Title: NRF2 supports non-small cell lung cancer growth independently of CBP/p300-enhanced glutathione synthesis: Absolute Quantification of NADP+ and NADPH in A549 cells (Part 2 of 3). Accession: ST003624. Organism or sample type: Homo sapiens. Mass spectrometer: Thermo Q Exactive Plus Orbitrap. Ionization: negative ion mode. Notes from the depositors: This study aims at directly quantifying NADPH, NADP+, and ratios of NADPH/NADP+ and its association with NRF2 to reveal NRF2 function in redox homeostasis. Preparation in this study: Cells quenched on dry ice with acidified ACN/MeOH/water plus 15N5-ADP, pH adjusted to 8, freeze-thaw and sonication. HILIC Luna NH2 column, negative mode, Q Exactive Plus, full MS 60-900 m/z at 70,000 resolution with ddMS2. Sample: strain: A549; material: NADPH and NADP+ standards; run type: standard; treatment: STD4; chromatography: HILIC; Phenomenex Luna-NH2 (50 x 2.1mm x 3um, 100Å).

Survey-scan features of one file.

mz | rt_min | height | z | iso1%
311.956 | 4.16 | 2.8e4 | - | -
65.015 | 4.18 | 5.4e4 | - | -
311.902 | 4.18 | 1.1e5 | - | -
172.966 | 4.18 | 8.6e4 | - | -
173.009 | 4.18 | 5.7e4 | - | -
172.951 | 4.19 | 9.3e4 | - | -
216.986 | 4.19 | 5.0e4 | - | -
141.012 | 4.19 | 2.8e5 | - | -
85.030 | 4.19 | 3.4e4 | - | -
232.913 | 4.19 | 3.4e4 | - | -
196.903 | 4.19 | 2.9e4 | - | -
76.970 | 4.20 | 3.3e5 | - | -
156.944 | 4.21 | 1.3e6 | - | -
157.951 | 4.21 | 3.8e4 | - | -
338.895 | 4.23 | 4.6e4 | - | -
61.988 | 4.23 | 1.1e6 | - | -
142.020 | 4.24 | 1.5e6 | - | -
94.981 | 4.24 | 1.2e6 | - | -
76.970 | 4.24 | 3.3e5 | - | -
276.932 | 4.24 | 1.3e5 | - | -
235.921 | 4.24 | 5.6e4 | - | -
94.981 | 4.27 | 1.0e6 | - | -
172.952 | 4.28 | 8.0e4 | - | -
143.021 | 4.28 | 2.9e5 | - | -
141.012 | 4.29 | 2.7e5 | - | -
94.981 | 4.29 | 1.2e6 | - | -
73.030 | 4.29 | 4.1e5 | - | -
83.025 | 4.29 | 2.0e5 | - | -
232.967 | 4.29 | 3.0e4 | - | -
278.930 | 4.30 | 6.8e4 | - | -
294.942 | 4.30 | 6.3e4 | - | -
99.007 | 4.31 | 1.9e5 | - | -
143.021 | 4.31 | 2.9e5 | - | -
156.944 | 4.32 | 1.3e6 | - | -
175.043 | 4.32 | 1.0e6 | - | -
232.937 | 4.32 | 3.4e4 | - | -
76.970 | 4.32 | 3.2e5 | - | -
73.030 | 4.33 | 4.0e5 | - | -
76.970 | 4.35 | 3.1e5 | - | -
172.950 | 4.35 | 7.3e4 | - | -
166.975 | 4.35 | 3.6e4 | - | -
155.002 | 4.35 | 3.5e5 | - | -
141.012 | 4.36 | 2.6e5 | - | -
141.030 | 4.37 | 3.4e4 | - | -
73.030 | 4.39 | 4.0e5 | - | -
141.034 | 4.39 | 3.2e4 | - | -
94.981 | 4.40 | 1.2e6 | - | -
310.036 | 4.41 | 1.1e5 | - | -
198.988 | 4.41 | 3.5e4 | - | -
143.021 | 4.42 | 3.2e5 | - | -
396.865 | 4.42 | 5.3e4 | - | -
266.046 | 4.42 | 4.1e4 | - | -
335.902 | 4.42 | 7.3e4 | 1 | 17
474.843 | 4.42 | 2.8e4 | - | -
292.892 | 4.43 | 9.3e5 | - | -
141.011 | 4.43 | 2.6e5 | - | -
293.891 | 4.43 | 1.9e5 | - | -
258.921 | 4.43 | 1.8e5 | - | -
401.078 | 4.43 | 1.1e5 | 1 | 27
76.970 | 4.44 | 3.3e5 | - | -
198.954 | 4.44 | 4.5e4 | - | -
311.039 | 4.44 | 2.6e4 | - | -
73.030 | 4.44 | 3.9e5 | - | -
254.907 | 4.45 | 4.8e4 | - | -
509.022 | 4.45 | 2.8e4 | - | -
155.002 | 4.46 | 3.6e5 | - | -
99.007 | 4.46 | 2.2e5 | - | -
154.942 | 4.46 | 1.3e5 | - | -
172.966 | 4.46 | 7.8e4 | - | -
61.988 | 4.47 | 9.8e5 | - | -
94.981 | 4.48 | 1.2e6 | - | -
209.009 | 4.48 | 1.2e5 | - | -
73.030 | 4.48 | 3.9e5 | - | -
76.970 | 4.48 | 3.3e5 | - | -
312.899 | 4.48 | 8.6e4 | - | -
337.898 | 4.48 | 6.4e4 | - | -
257.925 | 4.48 | 5.7e4 | - | -
155.002 | 4.49 | 3.8e5 | - | -
172.950 | 4.49 | 8.2e4 | - | -
156.944 | 4.50 | 1.3e6 | - | -
94.981 | 4.50 | 1.2e6 | - | -
172.966 | 4.50 | 8.2e4 | - | -
232.937 | 4.50 | 3.2e4 | - | -
156.944 | 4.53 | 1.2e6 | - | -
172.951 | 4.53 | 9.2e4 | - | -
60.020 | 4.53 | 4.1e4 | - | -
61.988 | 4.54 | 1.0e6 | - | -
197.009 | 4.54 | 3.1e4 | - | -
141.030 | 4.54 | 3.2e4 | - | -
216.986 | 4.58 | 3.9e4 | - | -
61.988 | 4.60 | 9.7e5 | - | -
73.030 | 4.60 | 3.8e5 | - | -
141.012 | 4.60 | 2.7e5 | - | -
94.981 | 4.61 | 1.1e6 | - | -
431.007 | 4.61 | 4.6e5 | 1 | 11
73.030 | 4.61 | 3.9e5 | - | -
156.944 | 4.63 | 1.2e6 | - | -
76.970 | 4.63 | 3.3e5 | - | -
452.989 | 4.63 | 5.9e4 | - | -
132.982 | 4.63 | 3.4e5 | - | -
172.965 | 4.63 | 8.4e4 | - | -
60.020 | 4.63 | 3.5e4 | - | -
330.999 | 4.63 | 2.6e4 | - | -
275.935 | 4.65 | 3.5e4 | - | -
76.970 | 4.65 | 3.1e5 | - | -
61.021 | 4.65 | 6.9e4 | - | -
94.981 | 4.66 | 1.1e6 | - | -
141.028 | 4.66 | 4.2e4 | - | -
328.046 | 4.67 | 7.3e5 | 1 | 18
154.942 | 4.67 | 1.3e5 | - | -
284.057 | 4.67 | 1.1e5 | 1 | 18
156.944 | 4.67 | 1.1e6 | - | -
240.067 | 4.68 | 3.1e4 | - | -
94.981 | 4.71 | 1.1e6 | - | -
132.982 | 4.71 | 3.5e5 | - | -
99.007 | 4.71 | 2.0e5 | - | -
172.950 | 4.71 | 8.1e4 | - | -
141.030 | 4.72 | 3.8e4 | - | -
143.021 | 4.73 | 3.2e5 | - | -
141.013 | 4.73 | 3.0e5 | - | -
141.012 | 4.73 | 2.8e5 | - | -
73.030 | 4.73 | 4.2e5 | - | -
260.918 | 4.73 | 3.2e4 | - | -
172.969 | 4.73 | 3.2e4 | - | -
121.030 | 4.74 | 1.5e5 | - | -
216.984 | 4.75 | 3.8e4 | - | -
217.023 | 4.75 | 3.5e4 | - | -
73.030 | 4.77 | 3.7e5 | - | -
232.937 | 4.77 | 2.9e4 | - | -
94.981 | 4.77 | 1.1e6 | - | -
132.982 | 4.78 | 3.4e5 | - | -
76.970 | 4.78 | 3.2e5 | - | -
156.944 | 4.78 | 1.2e6 | - | -
299.056 | 4.78 | 7.7e4 | 1 | 20
418.901 | 4.78 | 2.9e4 | - | -
343.046 | 4.79 | 5.6e5 | 1 | 18
94.981 | 4.79 | 1.1e6 | - | -
99.007 | 4.79 | 2.0e5 | - | -
141.012 | 4.82 | 2.8e5 | - | -
173.962 | 4.82 | 4.1e4 | - | -
172.951 | 4.83 | 8.0e4 | - | -
61.988 | 4.84 | 9.7e5 | - | -
232.937 | 4.84 | 2.9e4 | - | -
76.970 | 4.84 | 3.8e5 | - | -
141.012 | 4.85 | 2.9e5 | - | -
94.981 | 4.86 | 1.2e6 | - | -
61.988 | 4.86 | 9.7e5 | - | -
172.968 | 4.86 | 3.5e4 | - | -
73.030 | 4.86 | 4.0e5 | - | -
154.942 | 4.88 | 1.5e5 | - | -
76.970 | 4.88 | 3.2e5 | - | -
172.951 | 4.88 | 8.5e4 | - | -
94.981 | 4.89 | 1.2e6 | - | -
73.030 | 4.89 | 3.9e5 | - | -
141.012 | 4.89 | 2.9e5 | - | -
255.960 | 4.89 | 2.7e4 | - | -
156.944 | 4.90 | 1.2e6 | - | -
73.030 | 4.91 | 4.3e5 | - | -
93.035 | 4.92 | 7.9e4 | - | -
73.030 | 4.92 | 3.4e5 | - | -
225.004 | 4.92 | 2.6e5 | 1 | 12
99.007 | 4.92 | 2.4e5 | - | -
172.951 | 4.92 | 8.8e4 | - | -
172.965 | 4.93 | 8.5e4 | - | -
376.045 | 4.93 | 3.4e4 | - | -
232.937 | 4.93 | 3.2e4 | - | -
76.970 | 4.93 | 3.3e5 | - | -
216.986 | 4.96 | 5.7e4 | - | -
156.944 | 4.96 | 1.2e6 | - | -
76.970 | 4.96 | 3.3e5 | - | -
141.030 | 4.96 | 4.0e4 | - | -
217.027 | 4.96 | 2.7e4 | - | -
216.973 | 4.96 | 2.7e4 | - | -
94.981 | 4.97 | 1.2e6 | - | -
61.988 | 4.97 | 9.6e5 | - | -
216.982 | 4.97 | 3.6e4 | - | -
154.942 | 4.97 | 1.4e5 | - | -
143.021 | 4.98 | 2.9e5 | - | -
141.012 | 4.98 | 2.9e5 | - | -
155.002 | 4.99 | 4.1e5 | - | -
73.030 | 4.99 | 4.1e5 | - | -
117.020 | 4.99 | 6.6e4 | - | -
141.012 | 4.99 | 2.8e5 | - | -
73.030 | 5.00 | 3.9e5 | - | -
172.952 | 5.00 | 8.1e4 | - | -
172.966 | 5.01 | 7.6e4 | - | -
232.913 | 5.01 | 3.1e4 | - | -
154.942 | 5.05 | 1.2e5 | - | -
94.981 | 5.05 | 1.1e6 | - | -
448.846 | 5.06 | 2.6e4 | - | -
76.970 | 5.08 | 3.2e5 | - | -
172.950 | 5.08 | 9.1e4 | - | -
94.981 | 5.09 | 1.1e6 | - | -
73.030 | 5.09 | 4.1e5 | - | -
216.978 | 5.10 | 2.7e4 | - | -
172.966 | 5.12 | 8.1e4 | - | -
77.970 | 5.12 | 2.9e4 | - | -
61.988 | 5.12 | 1.0e6 | - | -
99.926 | 5.13 | 7.6e4 | - | -
141.012 | 5.13 | 2.9e5 | - | -
